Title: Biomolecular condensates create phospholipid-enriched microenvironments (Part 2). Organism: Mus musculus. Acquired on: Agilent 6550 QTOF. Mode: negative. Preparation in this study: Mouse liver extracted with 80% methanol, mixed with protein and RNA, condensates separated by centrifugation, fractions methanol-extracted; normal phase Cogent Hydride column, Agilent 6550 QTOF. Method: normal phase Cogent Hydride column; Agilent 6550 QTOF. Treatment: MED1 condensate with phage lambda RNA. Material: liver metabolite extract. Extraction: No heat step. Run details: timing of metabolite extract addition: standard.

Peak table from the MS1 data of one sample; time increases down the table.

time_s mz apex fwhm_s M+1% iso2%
126 259.002 2.6e4 106 - -
126 280.992 2.0e4 24 - -
126 426.999 1.8e4 57 - -
126 319.001 1.7e4 40 - -
126 360.005 1.4e4 30 - -
126 434.014 1.3e4 28 - -
126 535.013 1.3e4 26 - -
126 543.015 1.3e4 31 - -
126 249.581 1.3e4 15 - -
126 276.023 1.2e4 11 - -
126 296.011 1.2e4 10 - -
126 312.010 1.2e4 12 - -
127 509.288 2.9e4 26 - -
127 265.148 1.8e4 38 - -
127 330.004 1.8e4 103 - -
127 394.999 1.6e4 47 - -
127 421.007 1.5e4 33 - -
127 448.017 1.2e4 12 - -
127 444.014 1.1e4 11 - -
128 507.272 3.0e4 26 - -
128 325.182 2.7e4 48 - -
128 209.067 1.9e4 17 - -
128 266.028 1.7e4 37 - -
128 217.026 1.7e4 37 - -
128 859.530 1.4e4 21 - -
128 270.005 1.4e4 39 - -
128 439.009 1.4e4 28 - -
128 621.023 1.4e4 31 - -
128 463.013 1.4e4 77 - -
128 445.007 1.4e4 31 - -
128 220.029 1.3e4 16 - -
128 262.996 1.3e4 29 - -
128 309.173 1.3e4 15 - -
128 103.004 1.2e4 17 - -
128 633.363 1.1e4 8 - -
128 464.016 1.1e4 11 - -
129 351.221 2.9e4 58 - -
129 373.008 2.3e4 154 - -
129 363.003 1.9e4 47 - -
129 307.002 1.7e4 46 - -
129 331.016 1.6e4 5 - -
129 219.997 1.4e4 24 - -
129 411.011 1.3e4 15 - -
129 246.998 1.2e4 14 - -
129 87.045 1.2e4 7 - -
129 216.992 1.2e4 9 - -
129 450.014 1.2e4 9 - -
129 284.013 1.2e4 7 - -
129 213.014 4.0e4 19 - -
129 225.001 1.7e4 72 - -
129 339.007 1.5e4 45 - -
129 325.003 1.4e4 28 - -
129 466.015 1.3e4 34 - -
129 218.008 1.3e4 25 - -
129 498.019 1.2e4 16 - -
129 256.998 1.2e4 16 - -
129 518.017 1.1e4 9 - -
129 396.013 1.1e4 5 - -
130 406.021 1.7e4 49 - -
130 512.019 1.1e4 7 - -
131 289.000 1.7e4 45 - -
131 374.011 1.4e4 25 - -
131 350.010 1.3e4 26 - -
131 426.015 1.2e4 11 - -
132 254.991 3.2e4 56 - -
132 234.065 2.2e4 31 - -
132 131.035 1.9e4 19 - -
132 370.997 1.7e4 55 - -
132 274.999 1.5e4 22 - -
132 301.004 1.3e4 24 - -
132 538.018 1.1e4 10 - -
134 339.199 1.5e4 32 - -
134 384.013 1.7e4 41 - -
134 508.038 1.5e4 36 - -
134 197.013 1.4e4 20 - -
134 447.016 1.4e4 19 - -
134 290.010 1.3e4 34 - -
134 364.008 1.2e4 25 - -
134 368.008 1.2e4 26 - -
135 343.003 2.8e4 113 - -
135 458.999 2.6e4 80 - -
135 282.035 2.4e4 7 - -
135 238.979 2.2e4 8 - -
135 361.006 1.7e4 41 - -
135 294.179 1.4e4 27 - -
135 418.018 1.2e4 25 - -
136 111.019 3.5e4 15 - -
136 146.042 1.8e4 14 - -
136 123.545 1.5e4 8 - -
137 114.934 3.3e4 122 - -
137 370.115 3.0e4 12 - -
137 213.055 1.9e4 12 - -
137 238.993 1.7e4 7 - -
137 185.155 1.5e4 14 - -
137 463.187 1.5e4 14 - -
137 143.080 1.4e4 11 - -
137 352.858 1.4e4 8 - -
137 159.940 1.3e4 11 - -
137 173.053 1.2e4 5 - -
138 242.176 4.6e4 22 - -
138 182.031 4.3e4 29 - -
138 228.161 3.4e4 33 - -
138 351.013 2.4e4 14 - -
138 379.252 2.3e4 38 - -
138 425.012 2.3e4 22 - -
138 227.202 2.0e4 8 - -
138 171.139 1.9e4 19 - -
138 303.083 1.7e4 8 - -
138 199.171 1.6e4 13 - -
138 269.249 1.6e4 16 - -
138 337.001 1.5e4 12 - -
138 295.889 1.5e4 14 - -
138 213.186 1.4e4 13 - -
138 334.015 1.4e4 40 - -
138 335.903 1.2e4 8 - -
138 402.009 1.2e4 36 - -
139 401.106 4.0e4 9 - -
139 189.041 4.0e4 17 - -
139 332.174 2.9e4 23 - -
139 158.106 2.1e4 16 - -
139 101.002 1.5e4 38 - -
139 236.999 1.5e4 61 - -
139 187.049 1.5e4 8 - -
139 309.038 1.4e4 29 - -
139 314.067 1.4e4 11 - -
139 431.088 1.4e4 27 - -
139 241.217 1.4e4 15 - -
139 297.280 1.3e4 9 - -
139 272.002 1.3e4 35 - -
140 108.487 3.4e4 26 - -
140 159.066 1.6e4 8 - -
140 371.002 1.5e4 19 - -
140 394.011 1.4e4 39 - -
140 129.092 1.3e4 9 - -
141 94.981 4.0e4 36 - -
141 114.031 2.5e4 13 - -
141 348.001 1.3e4 10 - -
142 323.005 1.6e4 30 - -
142 338.010 1.3e4 31 - -
142 434.012 1.2e4 6 - -
143 405.021 4.6e4 169 - -
143 331.002 2.1e4 18 - -
143 97.004 1.5e4 7 - -
143 386.016 1.5e4 5 - -
144 154.018 2.8e4 19 - -
144 255.938 2.5e4 15 - -
144 548.024 2.1e4 31 - -
144 590.150 2.0e4 8 - -
145 124.008 4.9e4 19 - -
145 127.002 1.9e4 56 - -
145 272.045 1.5e4 11 - -
145 395.001 1.3e4 10 - -
146 273.003 1.7e4 26 - -
147 317.041 3.9e4 21 - -
147 473.027 3.6e4 14 - -
147 118.928 2.1e4 66 - -
147 320.994 1.9e4 49 - -
148 242.990 2.7e4 76 - -
148 192.912 1.7e4 12 - -
150 307.102 1.7e4 49 - -
150 622.132 1.6e4 11 - -
151 250.953 3.4e4 17 - -
151 238.986 2.1e4 23 - -
155 258.922 2.6e4 32 - -
156 386.019 1.8e4 8 - -
157 39.004 4.0e4 226 - -
157 182.996 2.2e4 49 - -
157 234.063 2.1e4 11 - -
157 469.007 1.8e4 97 - -
157 394.996 1.5e4 22 - -
157 290.016 1.5e4 13 - -
158 171.139 2.2e4 14 - -
158 159.066 2.1e4 11 - -
158 379.252 2.0e4 12 - -
158 284.268 1.8e4 8 - -
158 199.171 1.7e4 9 - -
158 185.155 1.7e4 7 - -
158 129.056 1.6e4 6 - -
159 272.994 4.4e4 11 - -
159 503.268 4.0e4 22 - -
159 219.489 3.7e4 24 - -
159 158.106 3.6e4 19 - -
159 330.041 3.4e4 45 - -
159 131.035 2.7e4 16 - -
159 214.146 2.6e4 12 - -
159 227.202 2.4e4 11 - -
159 123.545 2.3e4 17 - -
159 325.180 2.2e4 34 - -
159 143.108 2.2e4 37 - -
159 503.008 2.1e4 78 - -
159 295.889 1.9e4 10 - -
159 272.002 1.9e4 11 - -
159 407.280 1.8e4 6 - -
159 96.961 1.8e4 23 - -
159 272.058 1.7e4 5 - -
159 297.280 1.7e4 6 - -
159 405.267 1.5e4 8 - -
160 210.975 4.3e4 9 - -
160 151.061 3.6e4 9 - -
160 235.923 3.4e4 21 - -
